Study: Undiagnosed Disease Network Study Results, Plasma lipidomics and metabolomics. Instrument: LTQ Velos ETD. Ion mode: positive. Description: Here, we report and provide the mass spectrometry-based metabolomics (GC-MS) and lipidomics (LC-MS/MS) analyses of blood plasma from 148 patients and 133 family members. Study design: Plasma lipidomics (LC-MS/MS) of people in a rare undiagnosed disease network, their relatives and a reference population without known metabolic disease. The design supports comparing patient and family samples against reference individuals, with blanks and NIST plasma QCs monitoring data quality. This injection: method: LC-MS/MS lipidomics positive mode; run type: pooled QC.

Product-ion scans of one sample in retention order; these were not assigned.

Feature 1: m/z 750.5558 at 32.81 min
615.0799   26,
620.5021   28,
663.4910   48,
665.4983   87,
676.3967   26,
692.4642   65,
715.7372   26,
732.0320   34,
732.6743   100,
733.5167   41

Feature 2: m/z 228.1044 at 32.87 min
140.1748   17,
168.2128   21,
169.0853   41,
170.1708   48,
175.1586   17,
186.0955   35,
187.0095   24,
192.1375   59,
210.2063   100,
211.1446   56

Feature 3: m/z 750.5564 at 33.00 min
663.3814   43,
664.4958   35,
665.3713   37,
690.2411   79,
691.2631   31,
692.3256   100,
693.3512   27,
732.0284   51,
732.6722   80,
733.5284   26

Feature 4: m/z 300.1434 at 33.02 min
98.1099   44,
99.1055   36,
224.0266   33,
240.0064   100,
240.9861   82,
246.1386   44,
258.0832   52,
272.2832   29,
282.1402   27,
282.9729   42

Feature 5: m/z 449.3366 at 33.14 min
312.9649   11,
361.1662   20,
387.3284   9,
389.1488   49,
391.2594   20,
403.2645   12,
407.2603   9,
431.2456   99,
432.3212   20,
449.3412   100

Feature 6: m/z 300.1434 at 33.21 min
119.1370   24,
158.9490   30,
177.1625   34,
240.0533   32,
241.8954   28,
245.1391   58,
258.0752   25,
268.0459   29,
282.1638   100,
283.1584   56

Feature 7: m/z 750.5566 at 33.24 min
614.1406   45,
626.5475   42,
663.3673   45,
665.3608   51,
690.2962   73,
691.2906   63,
692.4033   89,
732.0195   75,
732.7508   100,
733.4384   40

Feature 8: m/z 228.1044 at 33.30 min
152.1638   20,
168.1485   80,
170.0544   24,
182.1722   21,
186.0673   24,
192.2302   50,
193.2278   31,
200.1510   21,
210.0848   100,
211.1334   50

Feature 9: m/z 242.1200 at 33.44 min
97.9918   27,
168.9175   20,
181.9707   100,
183.0491   21,
184.0390   18,
196.1273   16,
197.1373   15,
199.9461   25,
224.0887   100,
225.1174   59

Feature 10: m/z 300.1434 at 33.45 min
80.0843   41,
109.1279   31,
212.1385   28,
213.8235   75,
241.3006   27,
258.9586   31,
260.0066   38,
272.1892   66,
282.1158   64,
283.1391   100

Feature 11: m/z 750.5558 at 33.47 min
662.6346   29,
663.3201   31,
665.2339   51,
665.9943   25,
690.4823   79,
691.3251   24,
692.3478   79,
693.2870   26,
732.3155   100,
733.4929   49

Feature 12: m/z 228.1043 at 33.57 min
168.1244   64,
169.0989   45,
170.1411   39,
182.1401   37,
186.1531   34,
187.0659   18,
192.1819   69,
193.1473   44,
210.2624   89,
211.1981   100

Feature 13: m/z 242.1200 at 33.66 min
169.0870   38,
182.0571   99,
183.0947   13,
184.0850   14,
196.2402   18,
197.2175   12,
199.9680   27,
206.2104   12,
224.0174   100,
225.1891   22

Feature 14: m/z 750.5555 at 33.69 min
614.1322   63,
663.4274   58,
665.2198   72,
690.6957   84,
692.3049   95,
693.4830   29,
715.5331   94,
731.8748   47,
732.5434   100,
733.5165   40

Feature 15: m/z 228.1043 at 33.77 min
146.0776   12,
153.9834   13,
167.9310   44,
170.1660   40,
175.2040   18,
182.1547   17,
187.0409   31,
193.1584   29,
210.1295   100,
211.1721   66

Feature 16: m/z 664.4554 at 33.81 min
551.2501   5,
552.2367   20,
607.4168   17,
608.3179   100,
629.4630   12,
646.4676   8,
647.4130   10

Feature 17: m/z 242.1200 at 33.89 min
153.0732   14,
168.0878   17,
169.0356   19,
181.9453   100,
182.9941   15,
184.0477   14,
196.0956   18,
223.2748   17,
224.0645   88,
225.1321   25

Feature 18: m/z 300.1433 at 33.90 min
82.8965   20,
152.1309   25,
158.8769   22,
239.9576   45,
245.3099   39,
254.1678   34,
258.1299   26,
272.0919   18,
282.0758   31,
283.3286   100

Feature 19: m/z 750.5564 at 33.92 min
614.0445   20,
620.4056   24,
663.2072   35,
665.3820   40,
690.3826   36,
692.3005   69,
693.2985   23,
715.4189   33,
732.3658   100,
733.4442   40

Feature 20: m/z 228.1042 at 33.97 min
168.1279   38,
169.1447   53,
170.1804   99,
182.0956   25,
186.2398   30,
186.9898   46,
192.2143   61,
193.1906   27,
210.0485   95,
211.1721   100

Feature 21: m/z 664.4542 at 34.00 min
551.2937   5,
552.3165   18,
607.4760   17,
608.3801   100,
629.4987   11,
646.5946   9,
647.5009   9
